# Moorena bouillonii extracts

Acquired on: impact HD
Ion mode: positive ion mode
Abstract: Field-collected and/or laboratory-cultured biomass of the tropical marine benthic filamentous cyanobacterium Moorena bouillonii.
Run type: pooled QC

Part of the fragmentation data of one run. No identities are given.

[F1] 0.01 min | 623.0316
[269.924,4]
[289.931,6]
[291.927,4]
[329.949,4]
[331.945,11]
[333.939,4]
[351.952,8]
[353.947,4]
[373.957,4]
[393.964,21]
[395.961,4]
[413.971,14]
[415.967,12]
[455.983,18]
[457.979,5]
[475.990,22]
[477.986,35]
[478.985,4]
[540.004,91]
[541.008,10]
[558.015,28]
[623.032,100]

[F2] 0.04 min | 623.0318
[269.924,4]
[287.934,4]
[289.931,6]
[290.915,4]
[331.945,10]
[333.940,4]
[351.951,7]
[353.947,4]
[393.964,19]
[395.960,4]
[413.971,12]
[415.966,12]
[455.983,16]
[457.979,5]
[475.990,19]
[477.986,32]
[478.985,4]
[540.004,85]
[541.006,10]
[558.016,29]
[623.032,100]

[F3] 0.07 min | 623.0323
[269.925,4]
[289.931,6]
[290.916,4]
[311.936,4]
[329.947,4]
[331.944,9]
[351.951,7]
[353.947,4]
[373.955,4]
[393.964,20]
[413.971,14]
[415.966,12]
[455.984,17]
[457.979,6]
[475.990,19]
[477.986,35]
[478.988,4]
[540.004,91]
[541.007,10]
[558.015,29]
[623.031,100]

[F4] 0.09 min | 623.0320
[269.923,4]
[289.932,6]
[290.915,4]
[331.944,11]
[333.941,4]
[351.951,8]
[353.948,4]
[373.957,4]
[393.964,19]
[395.961,4]
[413.970,13]
[415.966,12]
[455.982,17]
[457.979,6]
[475.990,20]
[477.985,32]
[540.004,89]
[541.007,10]
[558.015,29]
[623.032,100]

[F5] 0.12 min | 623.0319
[287.935,4]
[289.931,6]
[290.915,4]
[291.926,4]
[331.944,10]
[333.940,4]
[351.951,8]
[353.947,4]
[373.956,4]
[393.964,20]
[395.959,4]
[413.971,13]
[415.966,12]
[455.983,17]
[457.980,6]
[475.991,18]
[477.986,33]
[478.985,4]
[540.004,87]
[541.007,10]
[558.015,29]
[623.032,100]

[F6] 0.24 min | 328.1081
[149.096,3]
[150.065,4]
[182.041,16]
[184.060,3]
[198.072,35]
[199.076,4]
[210.037,34]
[210.073,21]
[211.041,8]
[211.076,4]
[212.089,26]
[213.097,5]
[224.090,5]
[234.101,3]
[238.070,100]
[239.073,13]
[240.086,76]
[241.090,6]
[254.069,5]
[256.083,7]
[282.063,75]
[283.065,14]
[284.115,15]
[286.133,17]
[298.059,6]
[298.096,5]
[310.097,41]
[311.099,7]
[326.093,5]

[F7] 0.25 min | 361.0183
[131.058,4]
[197.066,4]
[198.076,8]
[199.077,6]
[210.037,18]
[210.072,10]
[211.082,23]
[212.084,11]
[224.089,4]
[228.084,7]
[229.091,4]
[238.071,100]
[239.076,14]
[244.083,6]
[254.070,5]
[256.080,22]
[270.096,9]
[282.059,12]
[284.116,43]
[285.118,6]
[286.091,5]
[296.079,25]
[310.092,4]
[316.151,7]
[318.118,5]
[328.115,4]
[331.224,4]

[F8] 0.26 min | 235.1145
[85.045,100]
[86.048,4]
[100.070,6]
[119.034,9]
[120.030,7]
[132.031,8]
[133.038,6]
[134.047,16]
[146.047,4]
[147.046,11]
[148.063,12]
[161.060,7]
[162.070,3]
[163.076,4]
[177.093,7]
[190.090,6]
[206.063,5]
[235.114,31]

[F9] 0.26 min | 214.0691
[128.024,2]
[130.040,6]
[156.021,3]
[156.058,3]
[158.038,6]
[184.020,8]
[184.056,7]
[186.035,69]
[187.039,6]
[198.037,3]
[202.031,11]
[212.054,28]
[214.069,100]

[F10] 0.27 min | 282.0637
[108.017,8]
[109.020,4]
[124.061,11]
[125.064,8]
[155.989,7]
[156.993,5]
[157.986,3]
[182.041,24]
[186.013,4]
[188.008,3]
[204.026,6]
[205.028,6]
[206.022,4]
[210.038,37]
[210.074,31]
[211.041,5]
[211.077,4]
[214.098,4]
[238.071,100]
[239.075,14]
[280.082,3]
[282.064,20]

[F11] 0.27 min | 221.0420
[80.019,4]
[107.032,23]
[108.040,67]
[109.045,4]
[154.913,4]
[158.049,4]
[159.056,7]
[169.042,7]
[170.050,10]
[185.063,91]
[186.070,100]
[187.073,7]
[192.082,5]
[221.042,25]

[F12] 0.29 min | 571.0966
[155.989,21]
[249.114,3]
[279.078,8]
[285.008,10]
[287.006,3]
[292.158,4]
[293.002,15]
[294.173,14]
[301.061,100]
[302.065,15]
[303.058,6]

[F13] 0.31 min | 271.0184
[65.005,5]
[92.019,53]
[108.016,100]
[109.020,6]
[110.032,6]
[116.001,12]
[155.989,64]
[156.992,4]

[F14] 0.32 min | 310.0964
[108.016,8]
[155.989,11]
[156.054,29]
[182.040,9]
[210.037,26]
[210.074,16]
[211.041,4]
[218.006,3]
[238.071,100]
[239.074,16]
[245.088,4]
[282.064,50]
[283.067,8]
[310.096,45]

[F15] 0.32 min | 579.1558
[301.061,100]
[302.064,16]
[303.059,6]
[310.096,4]
[311.070,13]

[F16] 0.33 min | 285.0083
[65.005,4]
[92.019,49]
[108.016,100]
[109.019,5]
[110.032,7]
[129.991,11]
[155.989,71]
[156.992,5]

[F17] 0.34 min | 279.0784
[92.019,26]
[93.025,3]
[95.030,7]
[108.016,64]
[109.020,4]
[110.032,4]
[122.045,10]
[123.052,3]
[124.061,100]
[125.063,7]
[155.989,46]
[186.013,27]
[204.026,55]
[213.096,21]
[238.071,6]
[279.078,10]

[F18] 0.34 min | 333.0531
[108.015,11]
[155.987,8]
[156.055,7]
[157.056,5]
[172.053,4]
[221.087,3]
[276.061,3]
[284.082,8]
[285.083,18]
[286.084,6]
[331.202,19]
[333.052,100]

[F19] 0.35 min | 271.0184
[92.019,39]
[108.016,100]
[109.020,4]
[110.031,4]
[116.000,6]
[155.989,49]

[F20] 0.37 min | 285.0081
[65.004,5]
[92.019,54]
[93.023,4]
[108.017,100]
[109.020,9]
[110.033,6]
[129.991,10]
[131.990,4]
[155.989,85]
[156.991,7]
[183.042,3]
[200.087,5]
[211.041,3]
[211.075,3]
[228.084,6]
[238.068,5]
[239.072,13]
[283.070,3]

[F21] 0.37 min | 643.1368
[155.986,5]
[233.117,12]
[278.179,79]
[279.184,20]
[280.183,6]
[284.082,5]
[310.098,7]
[311.073,12]
[312.078,4]
[333.052,100]
[334.055,9]
[335.050,5]
[349.012,5]
[385.043,20]
[602.019,8]

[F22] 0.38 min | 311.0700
[92.019,10]
[108.016,27]
[154.039,7]
[155.046,5]
[155.989,23]
[156.054,68]
[157.058,4]
[173.038,6]
[182.040,11]
[210.038,27]
[210.074,18]
[211.040,4]
[211.076,4]
[218.006,6]
[238.071,100]
[239.074,18]
[245.088,7]
[282.063,46]
[283.066,9]
[311.070,10]

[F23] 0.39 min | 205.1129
[129.044,6]
[155.040,4]
[165.049,5]
[177.048,5]
[178.057,15]
[189.049,11]
[190.057,21]
[191.062,5]
[202.059,48]
[203.067,100]

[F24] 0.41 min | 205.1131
[72.048,3]
[84.930,3]
[103.028,9]
[104.026,4]
[126.020,4]
[127.027,4]
[128.038,5]
[129.042,5]
[130.052,3]
[145.042,4]
[155.038,7]
[165.050,6]
[178.056,6]
[179.061,7]
[189.053,16]
[190.058,28]
[191.066,7]
[192.075,5]
[202.061,52]
[203.067,100]

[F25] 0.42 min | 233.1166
[72.905,4]
[79.021,4]
[91.024,46]
[103.026,11]
[105.041,26]
[113.937,5]
[115.027,15]
[116.033,4]
[117.043,29]
[128.038,5]
[129.044,14]
[141.046,13]
[153.046,5]
[154.054,5]
[155.063,27]
[178.057,24]
[179.065,13]
[189.052,6]
[190.059,16]
[191.066,83]
[192.072,23]
[202.060,10]
[203.067,83]
[204.075,56]
[205.083,59]
[206.086,7]
[215.070,7]
[216.076,11]
[217.084,43]
[218.092,100]
[219.096,16]
[231.100,8]
[233.116,64]

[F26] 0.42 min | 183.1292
[72.047,100]
[97.939,15]
[113.935,19]
[118.916,4]
[131.949,7]
[176.957,5]

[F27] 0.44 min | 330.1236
[198.073,9]
[226.071,4]
[240.050,5]
[282.063,100]
[283.066,18]
[284.079,80]
[285.082,13]
[300.075,49]
[301.079,10]
[302.089,8]

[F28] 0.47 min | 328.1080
[198.074,7]
[226.070,4]
[254.069,3]
[282.063,100]
[283.067,10]
[284.078,29]
[300.075,49]
[301.079,8]

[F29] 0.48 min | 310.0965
[182.040,11]
[210.037,27]
[210.074,17]
[211.041,4]
[211.077,4]
[238.071,100]
[239.074,14]
[282.064,46]
[283.066,8]
[310.097,44]

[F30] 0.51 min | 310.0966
[182.040,10]
[210.037,25]
[210.074,16]
[211.040,5]
[238.070,100]
[239.074,14]
[282.064,43]
[283.067,6]
[310.096,42]

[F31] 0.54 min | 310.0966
[182.040,10]
[210.037,25]
[210.074,19]
[211.042,5]
[211.075,3]
[238.071,100]
[239.074,13]
[282.064,41]
[283.066,7]
[310.097,39]

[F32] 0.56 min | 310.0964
[182.039,11]
[210.037,27]
[210.074,19]
[211.041,4]
[238.071,100]
[239.074,15]
[282.063,45]
[283.067,6]
[310.096,41]

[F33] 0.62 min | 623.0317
[289.931,5]
[322.095,100]
[323.098,18]
[331.944,8]
[351.951,6]
[393.964,16]
[413.971,10]
[415.966,10]
[455.983,14]
[457.980,5]
[475.990,15]
[477.986,27]
[478.985,3]
[540.004,72]
[541.007,8]
[558.014,25]
[623.032,87]

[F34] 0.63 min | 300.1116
[184.092,6]
[212.089,14]
[268.083,100]
[269.086,16]
[286.095,6]

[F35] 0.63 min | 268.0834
[184.093,80]
[185.096,8]
[196.094,3]
[212.089,62]
[213.092,7]
[268.084,100]

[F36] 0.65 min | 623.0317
[269.924,4]
[289.932,5]
[322.095,58]
[323.098,10]
[331.944,9]
[351.951,7]
[353.946,4]
[393.964,18]
[413.970,11]
[415.966,11]
[455.982,14]
[457.978,5]
[475.990,17]
[477.985,30]
[540.004,86]
[541.007,9]
[558.015,26]
[623.032,100]

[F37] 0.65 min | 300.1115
[184.092,7]
[212.090,13]
[268.083,100]
[269.087,14]
[286.096,6]

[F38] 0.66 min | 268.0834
[184.092,79]
[185.095,13]
[196.097,5]
[212.089,57]
[213.093,11]
[268.083,100]

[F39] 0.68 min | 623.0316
[269.924,4]
[289.931,4]
[322.094,13]
[331.944,9]
[351.952,7]
[393.963,17]
[413.971,11]
[415.967,10]
[455.983,16]
[457.978,5]
[475.990,19]
[477.985,30]
[540.004,80]
[541.006,8]
[558.014,26]
[623.032,100]

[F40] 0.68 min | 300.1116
[184.093,7]
[212.089,14]
[268.083,100]
[269.087,16]
[286.094,7]
